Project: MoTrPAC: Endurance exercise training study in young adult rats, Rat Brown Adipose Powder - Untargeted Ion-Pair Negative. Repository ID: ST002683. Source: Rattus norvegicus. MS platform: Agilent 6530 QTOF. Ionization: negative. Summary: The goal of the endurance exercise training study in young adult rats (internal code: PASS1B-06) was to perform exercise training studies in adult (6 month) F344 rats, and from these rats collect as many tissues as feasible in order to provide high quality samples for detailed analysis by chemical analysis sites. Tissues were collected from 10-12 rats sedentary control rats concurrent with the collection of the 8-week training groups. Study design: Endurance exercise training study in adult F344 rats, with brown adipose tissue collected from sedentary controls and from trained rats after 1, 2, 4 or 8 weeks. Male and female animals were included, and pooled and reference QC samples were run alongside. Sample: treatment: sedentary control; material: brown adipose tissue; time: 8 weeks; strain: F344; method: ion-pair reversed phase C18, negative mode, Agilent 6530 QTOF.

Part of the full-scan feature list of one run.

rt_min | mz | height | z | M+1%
15.54 | 576.363 | 2.1e3 | - | -
15.56 | 1109.185 | 9.8e3 | - | -
15.56 | 1194.162 | 7.7e3 | 1 | 31
15.56 | 606.238 | 6.6e3 | 1 | 32
15.56 | 483.300 | 5.9e3 | - | -
15.56 | 743.446 | 4.1e3 | 1 | 40
15.56 | 518.286 | 3.6e3 | - | -
15.56 | 499.279 | 2.6e3 | - | -
15.58 | 691.215 | 5.1e3 | 1 | 28
15.58 | 527.326 | 4.0e3 | - | -
15.58 | 776.193 | 3.9e3 | 1 | 24
15.58 | 504.310 | 3.6e3 | - | -
15.58 | 861.172 | 2.7e3 | - | -
15.58 | 824.590 | 2.5e3 | 1 | 66
15.58 | 946.148 | 2.5e3 | - | -
15.59 | 538.351 | 7.5e3 | 1 | 22
15.59 | 470.213 | 6.8e3 | 1 | 32
15.59 | 485.145 | 6.7e3 | 1 | 28
15.59 | 467.240 | 4.9e3 | 1 | 30
15.59 | 798.564 | 4.1e3 | 1 | 68
15.59 | 796.258 | 2.7e3 | - | -
15.59 | 711.281 | 2.5e3 | - | -
15.59 | 482.170 | 2.3e3 | - | -
15.59 | 626.303 | 2.2e3 | - | -
15.59 | 782.570 | 2.1e3 | - | -
15.59 | 659.404 | 2.1e3 | - | -
15.61 | 609.351 | 5.7e3 | 1 | 43
15.61 | 737.486 | 3.6e3 | 1 | 56
15.61 | 594.342 | 3.3e3 | - | -
15.61 | 708.396 | 3.2e3 | 1 | 50
15.61 | 358.297 | 2.8e3 | - | -
15.61 | 606.378 | 2.1e3 | - | -
15.63 | 609.277 | 1.0e4 | 1 | 34
15.63 | 466.296 | 7.2e3 | 1 | 36
15.63 | 631.259 | 5.9e3 | - | -
15.63 | 716.237 | 4.5e3 | - | -
15.63 | 801.217 | 3.7e3 | - | -
15.63 | 886.193 | 3.6e3 | 1 | 87
15.63 | 464.289 | 3.1e3 | - | -
15.63 | 520.313 | 2.5e3 | - | -
15.63 | 971.170 | 2.3e3 | - | -
15.64 | 547.279 | 6.6e3 | 1 | 21
15.64 | 656.315 | 5.9e3 | 1 | 30
15.64 | 475.246 | 4.3e3 | - | -
15.64 | 996.224 | 4.3e3 | 1 | 34
15.64 | 717.235 | 4.2e3 | 1 | 31
15.64 | 741.291 | 3.8e3 | 1 | 47
15.64 | 596.282 | 3.3e3 | - | -
15.66 | 826.271 | 7.3e3 | 1 | 25
15.66 | 316.921 | 6.0e3 | - | -
15.66 | 911.246 | 4.9e3 | 1 | 31
15.66 | 632.258 | 4.3e3 | - | -
15.66 | 1081.203 | 3.3e3 | 1 | 33
15.66 | 1166.179 | 2.5e3 | 1 | 57
15.66 | 650.365 | 2.1e3 | - | -
15.68 | 449.189 | 6.5e3 | - | -
15.68 | 788.582 | 6.3e3 | 1 | 43
15.68 | 663.458 | 6.0e3 | 1 | 47
15.68 | 666.432 | 4.9e3 | 1 | 56
15.68 | 384.237 | 3.5e3 | - | -
15.68 | 802.213 | 3.4e3 | - | -
15.68 | 774.565 | 3.2e3 | 1 | 47
15.68 | 458.170 | 2.8e3 | - | -
15.68 | 481.124 | 2.7e3 | - | -
15.68 | 531.192 | 2.4e3 | - | -
15.68 | 972.165 | 2.3e3 | - | -
15.68 | 601.480 | 2.1e3 | - | -
15.69 | 461.145 | 8.3e3 | 1 | 22
15.69 | 443.240 | 7.0e3 | 1 | 29
15.69 | 680.297 | 4.7e3 | 1 | 39
15.69 | 609.528 | 4.0e3 | 1 | 48
15.69 | 528.217 | 3.2e3 | - | -
15.71 | 953.041 | 3.3e3 | 1 | 33
15.71 | 550.334 | 3.3e3 | 1 | 33
15.71 | 1038.020 | 3.3e3 | 1 | 29
15.71 | 566.102 | 3.0e3 | - | -
15.71 | 1122.996 | 2.6e3 | 1 | 35
15.71 | 567.344 | 2.1e3 | - | -
15.71 | 416.285 | 2.1e3 | - | -
15.73 | 1081.719 | 9.4e3 | - | -
15.73 | 626.349 | 4.0e3 | - | -
15.73 | 714.266 | 2.9e3 | - | -
15.73 | 711.288 | 2.6e3 | - | -
15.73 | 631.471 | 2.5e3 | - | -
15.73 | 736.056 | 2.4e3 | 1 | 31
15.74 | 231.944 | 5.8e3 | - | -
15.74 | 735.243 | 3.4e3 | - | -
15.74 | 798.276 | 2.3e3 | - | -
15.76 | 543.342 | 8.2e3 | 1 | 37
15.76 | 565.289 | 6.8e3 | 1 | 41
15.76 | 650.265 | 3.9e3 | 1 | 38
15.76 | 384.313 | 3.4e3 | - | -
15.76 | 820.221 | 3.2e3 | - | -
15.76 | 496.230 | 3.0e3 | - | -
15.76 | 387.288 | 2.9e3 | - | -
15.76 | 681.488 | 2.7e3 | - | -
15.76 | 126.989 | 2.5e3 | - | -
15.76 | 905.198 | 2.3e3 | - | -
15.76 | 990.176 | 2.3e3 | - | -
15.76 | 706.313 | 2.2e3 | - | -
15.78 | 852.613 | 6.9e3 | 1 | 43
15.78 | 667.356 | 6.2e3 | - | -
15.78 | 805.440 | 5.5e3 | 1 | 52
15.78 | 540.366 | 4.0e3 | 1 | 36
15.78 | 450.300 | 3.0e3 | - | -
15.78 | 409.266 | 2.6e3 | - | -
15.79 | 1180.196 | 9.6e3 | 1 | 29
15.79 | 1108.716 | 6.8e3 | 1 | 48
15.79 | 1193.691 | 4.2e3 | 1 | 59
15.79 | 664.383 | 3.9e3 | 1 | 58
15.83 | 415.309 | 4.3e3 | 1 | 44
15.84 | 974.385 | 3.6e3 | 1 | 53
15.84 | 596.356 | 2.6e3 | - | -
15.84 | 495.301 | 2.2e3 | - | -
15.84 | 1059.362 | 2.2e3 | 1 | 52
15.84 | 548.344 | 2.1e3 | - | -
15.86 | 868.064 | 3.0e3 | 1 | 40
15.86 | 651.079 | 2.9e3 | - | -
15.86 | 580.117 | 2.2e3 | - | -
15.86 | 665.094 | 2.2e3 | - | -
15.86 | 578.348 | 2.1e3 | - | -
15.88 | 996.742 | 1.0e4 | - | -
15.88 | 602.349 | 8.9e3 | 1 | 39
15.88 | 610.374 | 6.8e3 | 1 | 59
15.88 | 569.359 | 3.0e3 | - | -
15.88 | 62.987 | 2.8e3 | - | -
15.88 | 712.438 | 2.5e3 | 1 | 49
15.88 | 495.140 | 2.1e3 | - | -
15.88 | 701.400 | 2.1e3 | - | -
15.89 | 1166.696 | 7.9e3 | - | -
15.89 | 715.415 | 6.9e3 | 1 | 42
15.89 | 250.145 | 4.1e3 | - | -
15.89 | 877.498 | 3.6e3 | 1 | 51
15.89 | 755.446 | 3.0e3 | - | -
15.89 | 821.034 | 2.3e3 | - | -
15.89 | 800.393 | 2.3e3 | 1 | 36
15.89 | 695.350 | 2.2e3 | - | -
15.93 | 829.265 | 9.0e3 | 1 | 32
15.93 | 744.287 | 8.5e3 | 1 | 35
15.93 | 390.226 | 7.3e3 | 1 | 27
15.93 | 914.242 | 6.1e3 | - | -
15.93 | 387.252 | 5.8e3 | 1 | 27
15.93 | 999.220 | 5.7e3 | - | -
15.93 | 1032.368 | 5.5e3 | 1 | 50
15.93 | 1084.197 | 4.1e3 | - | -
15.93 | 489.356 | 4.0e3 | 1 | 39
15.93 | 1169.175 | 3.5e3 | - | -
15.94 | 990.173 | 8.2e3 | - | -
15.94 | 1075.150 | 6.3e3 | - | -
15.94 | 970.670 | 6.1e3 | 1 | 45
15.94 | 1160.131 | 5.6e3 | - | -
15.94 | 486.380 | 5.0e3 | 1 | 40
15.96 | 961.627 | 1.0e4 | 1 | 56
15.96 | 1173.628 | 9.3e3 | 1 | 49
15.96 | 1075.714 | 4.7e3 | 1 | 63
15.96 | 983.608 | 4.4e3 | - | -
15.96 | 828.612 | 3.7e3 | 1 | 59
15.96 | 647.292 | 2.5e3 | 1 | 44
15.96 | 560.333 | 2.1e3 | - | -
15.98 | 543.305 | 6.4e3 | - | -
15.98 | 644.317 | 3.1e3 | 1 | 32
15.99 | 437.268 | 6.3e3 | 1 | 28
15.99 | 835.549 | 5.6e3 | 1 | 42
15.99 | 415.308 | 5.3e3 | 1 | 24
15.99 | 500.263 | 4.2e3 | 1 | 36
16.01 | 568.363 | 8.7e3 | 1 | 36
16.01 | 1190.719 | 5.8e3 | 1 | 62
16.01 | 749.359 | 4.7e3 | 1 | 40
16.01 | 746.385 | 3.9e3 | 1 | 37
16.01 | 1187.746 | 3.6e3 | 1 | 64
16.01 | 610.408 | 2.7e3 | 1 | 49
16.01 | 441.249 | 2.4e3 | - | -
16.01 | 523.329 | 2.2e3 | - | -
16.03 | 752.333 | 4.7e3 | 1 | 31
16.03 | 558.332 | 4.5e3 | 1 | 30
16.03 | 834.532 | 4.0e3 | - | -
16.03 | 848.549 | 2.9e3 | - | -
16.04 | 355.265 | 7.9e3 | 1 | 27
16.04 | 391.252 | 2.3e3 | - | -
16.06 | 863.575 | 1.0e4 | 1 | 55
16.06 | 506.326 | 7.8e3 | 1 | 33
16.06 | 293.249 | 2.2e3 | - | -
16.08 | 419.241 | 9.2e3 | 1 | 24
16.08 | 615.459 | 5.7e3 | 1 | 38
16.08 | 618.433 | 3.3e3 | 1 | 54
16.08 | 1056.817 | 2.4e3 | 1 | 95
16.08 | 948.552 | 2.3e3 | 1 | 52
16.08 | 945.579 | 2.2e3 | 1 | 52
16.09 | 437.144 | 9.8e3 | 1 | 21
16.09 | 425.188 | 4.8e3 | 1 | 29
16.09 | 811.677 | 2.8e3 | 1 | 52
16.09 | 434.170 | 2.6e3 | - | -
16.09 | 507.191 | 2.6e3 | - | -
16.09 | 504.216 | 2.6e3 | - | -
16.09 | 1051.516 | 2.3e3 | 1 | 65
16.11 | 549.343 | 5.9e3 | 1 | 22
16.11 | 612.348 | 5.0e3 | - | -
16.11 | 608.393 | 2.9e3 | 1 | 39
16.13 | 611.369 | 6.1e3 | - | -
16.16 | 559.471 | 3.1e3 | 1 | 54
16.18 | 537.489 | 4.1e3 | 1 | 48
16.19 | 854.627 | 5.0e3 | 1 | 47
16.19 | 732.454 | 3.0e3 | 1 | 40
16.21 | 445.255 | 9.6e3 | 1 | 22
16.21 | 413.268 | 9.1e3 | 1 | 26
16.21 | 463.160 | 8.4e3 | 1 | 24
16.21 | 670.462 | 6.6e3 | 1 | 40
16.21 | 667.488 | 6.5e3 | 1 | 39
16.21 | 451.204 | 6.0e3 | 1 | 24
16.21 | 494.301 | 5.6e3 | - | -
16.21 | 886.608 | 2.9e3 | - | -
16.21 | 669.459 | 2.4e3 | - | -
16.23 | 611.544 | 3.9e3 | 1 | 49
16.23 | 889.724 | 2.9e3 | - | -
16.23 | 533.208 | 2.8e3 | - | -
16.23 | 889.588 | 2.4e3 | 1 | 55
16.23 | 530.234 | 2.4e3 | - | -
16.23 | 460.186 | 2.2e3 | - | -
16.24 | 771.480 | 3.2e3 | 1 | 46
16.28 | 684.348 | 3.4e3 | 1 | 30
16.28 | 597.396 | 2.8e3 | - | -
16.28 | 854.302 | 2.4e3 | - | -
16.29 | 578.350 | 6.7e3 | 1 | 36
16.29 | 634.270 | 4.9e3 | - | -
16.29 | 719.248 | 4.8e3 | 1 | 27
16.29 | 889.203 | 3.2e3 | - | -
16.29 | 804.226 | 3.2e3 | 1 | 41
16.29 | 974.180 | 3.1e3 | 1 | 30
16.31 | 549.292 | 6.7e3 | 1 | 29
16.33 | 373.296 | 2.7e3 | - | -
16.36 | 569.356 | 3.9e3 | - | -
16.36 | 481.124 | 2.9e3 | 1 | 33
16.38 | 651.079 | 2.9e3 | 1 | 28
16.39 | 492.319 | 3.6e3 | - | -
16.39 | 391.290 | 2.8e3 | - | -
16.39 | 493.323 | 2.2e3 | - | -
16.41 | 708.326 | 2.9e3 | 1 | 42
16.43 | 604.366 | 4.1e3 | - | -
16.43 | 444.316 | 3.0e3 | - | -
16.44 | 596.394 | 6.3e3 | - | -
16.44 | 443.248 | 3.6e3 | 1 | 31
16.44 | 684.345 | 2.9e3 | 1 | 43
16.44 | 506.243 | 2.3e3 | - | -
16.46 | 392.242 | 4.6e3 | 1 | 26
16.46 | 386.328 | 4.1e3 | 1 | 29
16.46 | 389.268 | 4.1e3 | 1 | 33
16.46 | 1038.018 | 3.7e3 | - | -
16.46 | 357.280 | 2.9e3 | 1 | 37
16.46 | 854.301 | 2.7e3 | 1 | 36
16.46 | 939.281 | 2.3e3 | 1 | 33
16.48 | 467.288 | 4.1e3 | 1 | 41
16.49 | 861.504 | 3.4e3 | 1 | 55
16.49 | 848.562 | 3.0e3 | - | -
16.53 | 354.226 | 2.9e3 | - | -
16.53 | 351.252 | 2.5e3 | - | -
16.58 | 748.487 | 3.6e3 | 1 | 47
16.58 | 494.328 | 2.2e3 | - | -
16.59 | 772.513 | 2.9e3 | 1 | 60
16.61 | 852.543 | 4.2e3 | 1 | 28
16.61 | 571.372 | 3.2e3 | 1 | 38
16.63 | 877.556 | 2.3e3 | 1 | 61
16.64 | 459.329 | 4.4e3 | 1 | 32
16.66 | 295.264 | 8.1e3 | 1 | 21
16.66 | 572.311 | 2.8e3 | 1 | 49
16.73 | 848.531 | 3.8e3 | - | -
16.74 | 417.322 | 1.1e4 | 1 | 27
16.74 | 494.327 | 2.5e3 | - | -
16.74 | 545.282 | 2.4e3 | 1 | 56
16.78 | 415.324 | 2.5e3 | - | -
16.81 | 544.281 | 5.5e3 | - | -
16.83 | 333.280 | 5.7e3 | - | -
16.84 | 636.336 | 1.0e4 | 1 | 46
16.84 | 806.292 | 7.1e3 | 1 | 38
16.84 | 721.315 | 6.1e3 | 1 | 46
16.84 | 891.269 | 4.1e3 | 1 | 43
16.84 | 976.248 | 3.8e3 | 1 | 46
16.84 | 1061.224 | 3.0e3 | 1 | 35
16.84 | 807.628 | 2.5e3 | - | -
16.84 | 1146.201 | 2.4e3 | - | -
16.86 | 633.360 | 2.2e3 | 1 | 40
16.88 | 821.559 | 3.6e3 | - | -
16.88 | 369.301 | 2.9e3 | - | -
16.88 | 835.523 | 2.1e3 | - | -
16.92 | 577.375 | 7.9e3 | 1 | 36
16.92 | 613.384 | 6.6e3 | - | -
16.92 | 662.353 | 3.0e3 | 1 | 39
16.92 | 817.575 | 2.8e3 | - | -
16.94 | 484.277 | 3.8e3 | 1 | 31
16.94 | 610.409 | 3.4e3 | 1 | 34
16.94 | 494.328 | 2.3e3 | - | -
16.97 | 859.551 | 2.3e3 | - | -
16.99 | 867.593 | 2.2e3 | - | -
17.02 | 359.295 | 3.8e3 | - | -
17.02 | 793.572 | 2.5e3 | - | -
17.04 | 453.219 | 6.5e3 | - | -
17.04 | 945.489 | 5.9e3 | 1 | 52
17.04 | 463.290 | 2.7e3 | 1 | 43
17.06 | 985.830 | 1.1e4 | 1 | 62
17.06 | 450.245 | 9.9e3 | 1 | 34
17.06 | 447.270 | 8.0e3 | 1 | 31
17.06 | 465.175 | 7.3e3 | 1 | 26
17.06 | 983.815 | 4.5e3 | 1 | 61
17.06 | 674.496 | 3.8e3 | - | -
17.06 | 1030.465 | 3.2e3 | 1 | 47
17.06 | 532.248 | 2.9e3 | - | -
17.06 | 895.770 | 2.5e3 | 1 | 65
17.07 | 671.520 | 5.7e3 | 1 | 45
17.07 | 613.559 | 4.6e3 | 1 | 52
17.07 | 1011.859 | 3.7e3 | 1 | 81
17.07 | 1029.875 | 3.3e3 | 1 | 76
17.12 | 615.535 | 2.8e3 | 1 | 62
17.14 | 572.312 | 3.4e3 | 1 | 39
17.14 | 593.552 | 2.4e3 | - | -
17.16 | 564.345 | 4.1e3 | 1 | 35
17.17 | 391.284 | 9.2e3 | 1 | 24
17.17 | 394.258 | 8.8e3 | 1 | 25
17.17 | 977.913 | 5.8e3 | 1 | 79
17.17 | 668.404 | 3.9e3 | - | -
17.19 | 605.406 | 2.2e3 | 1 | 48
17.22 | 383.317 | 2.4e3 | - | -
17.26 | 409.311 | 1.0e4 | 1 | 37
17.27 | 945.488 | 8.3e3 | 1 | 53
17.27 | 1030.467 | 3.9e3 | 1 | 57
17.27 | 446.332 | 3.5e3 | 1 | 40
17.27 | 1115.443 | 2.4e3 | 1 | 59
17.29 | 373.311 | 5.1e3 | 1 | 31
17.29 | 621.401 | 4.8e3 | 1 | 27
17.31 | 684.397 | 5.2e3 | 1 | 48
17.31 | 744.598 | 2.2e3 | 1 | 49
17.34 | 477.308 | 2.7e3 | - | -
17.36 | 472.346 | 6.0e3 | 1 | 44
17.37 | 805.567 | 3.2e3 | - | -
17.42 | 297.280 | 7.9e3 | 1 | 28
